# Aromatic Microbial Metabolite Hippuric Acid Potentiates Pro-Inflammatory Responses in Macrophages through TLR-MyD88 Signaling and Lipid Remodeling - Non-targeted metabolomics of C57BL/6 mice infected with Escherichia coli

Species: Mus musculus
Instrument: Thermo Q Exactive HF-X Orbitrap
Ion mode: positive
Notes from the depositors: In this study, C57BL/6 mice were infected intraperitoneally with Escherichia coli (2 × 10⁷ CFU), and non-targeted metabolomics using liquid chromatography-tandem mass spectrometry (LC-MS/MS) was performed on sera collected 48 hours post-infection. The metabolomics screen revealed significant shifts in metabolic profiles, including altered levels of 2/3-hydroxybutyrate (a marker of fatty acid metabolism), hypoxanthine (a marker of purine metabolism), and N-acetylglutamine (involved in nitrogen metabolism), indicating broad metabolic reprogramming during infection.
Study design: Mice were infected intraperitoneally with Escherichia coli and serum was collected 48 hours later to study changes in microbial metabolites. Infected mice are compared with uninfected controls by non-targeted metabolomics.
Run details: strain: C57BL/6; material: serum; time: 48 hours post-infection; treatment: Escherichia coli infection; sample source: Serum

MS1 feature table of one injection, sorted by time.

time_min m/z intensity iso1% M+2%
6.35 218.1392 4.2e6 - -
6.35 520.3407 2.2e6 - -
6.35 212.0907 1.5e6 - -
6.35 139.1173 1.1e6 - -
6.35 146.0604 8.5e5 - -
6.35 193.1341 6.1e5 - -
6.35 420.3195 3.7e5 - -
6.35 174.0554 3.0e5 - -
6.37 129.0662 4.7e6 - -
6.37 192.0660 2.5e6 15 -
6.37 132.0995 2.3e6 - -
6.37 651.8630 1.7e6 83 -
6.37 241.1552 1.6e6 13 -
6.37 278.1715 6.9e5 - -
6.37 111.0669 6.6e5 - -
6.37 199.0641 3.5e5 - -
6.38 144.9826 1.1e6 - -
6.38 146.9807 4.6e5 - -
6.38 435.2452 4.0e5 - -
6.38 82.0654 2.9e5 - -
6.40 136.0761 1.5e6 - -
6.40 69.0701 1.1e6 - -
6.40 173.1290 9.0e5 - -
6.40 118.0656 6.9e5 - -
6.40 231.0746 6.1e5 - -
6.40 219.1426 5.3e5 - -
6.40 256.1661 4.8e5 - -
6.40 180.1461 3.2e5 - -
6.40 330.1706 3.1e5 - -
6.40 173.1653 3.0e5 - -
6.40 154.0727 2.9e5 - -
6.40 229.1441 2.9e5 - -
6.40 214.1271 2.9e5 - -
6.40 173.1371 2.9e5 - -
6.40 132.5450 2.6e5 - -
6.42 85.0287 3.4e6 - -
6.42 138.1161 1.8e6 - -
6.42 94.0654 1.7e6 - -
6.42 91.1072 5.9e5 - -
6.42 115.0870 5.2e5 - -
6.42 115.0757 4.0e5 - -
6.42 528.2963 2.6e5 - -
6.42 74.0869 2.6e5 - -
6.44 434.9110 5.3e5 - -
6.44 129.1050 3.6e5 - -
6.44 221.0926 2.9e5 - -
6.46 343.1902 1.6e6 - -
6.46 80.0497 7.3e5 - -
6.46 120.0447 6.7e5 - -
6.46 369.0094 3.7e5 - -
6.46 228.1237 3.4e5 - -
6.46 235.0809 3.0e5 - -
6.48 148.0802 4.7e5 - -
6.48 212.1214 4.4e5 - -
6.48 212.0718 4.2e5 - -
6.48 353.1924 3.5e5 - -
6.48 163.0870 3.1e5 - -
6.48 350.2074 3.0e5 - -
6.48 291.0319 3.0e5 - -
6.48 249.1470 2.9e5 - -
6.48 138.1224 2.8e5 - -
6.48 249.1855 2.8e5 - -
6.50 132.1059 1.7e6 - -
6.50 100.0508 7.5e5 - -
6.50 132.1153 5.3e5 - -
6.50 133.1084 4.0e5 - -
6.50 139.1226 4.0e5 - -
6.50 365.2078 2.6e5 - -
6.52 234.0776 2.8e6 - -
6.52 176.1286 8.7e5 - -
6.52 62.0364 5.5e5 - -
6.52 354.1573 3.1e5 - -
6.52 246.1342 2.6e5 - -
6.54 141.1139 6.5e6 - -
6.54 152.0545 4.6e6 8 -
6.54 195.1233 4.6e6 - -
6.54 114.0917 4.3e6 - -
6.54 182.1028 2.2e6 - -
6.54 213.1238 1.1e6 - -
6.54 137.0812 6.4e5 - -
6.54 286.0765 5.0e5 - -
6.54 62.0370 5.0e5 - -
6.54 257.1501 2.9e5 - -
6.54 337.2602 2.7e5 - -
6.55 151.0969 5.5e6 - -
6.55 196.0809 7.4e5 - -
6.55 173.0814 7.1e5 - -
6.55 296.1708 4.5e5 - -
6.55 338.3422 4.1e5 - -
6.55 56.0498 3.9e5 - -
6.55 187.0582 3.8e5 - -
6.55 101.0713 2.8e5 - -
6.57 212.0909 1.9e6 - -
6.59 92.1105 6.5e6 - -
6.59 59.0607 2.5e6 - -
6.59 83.0606 1.3e6 - -
6.59 250.0515 4.7e5 - -
6.59 140.1437 3.9e5 - -
6.61 122.0815 3.6e6 - -
6.61 195.0884 1.1e6 - -
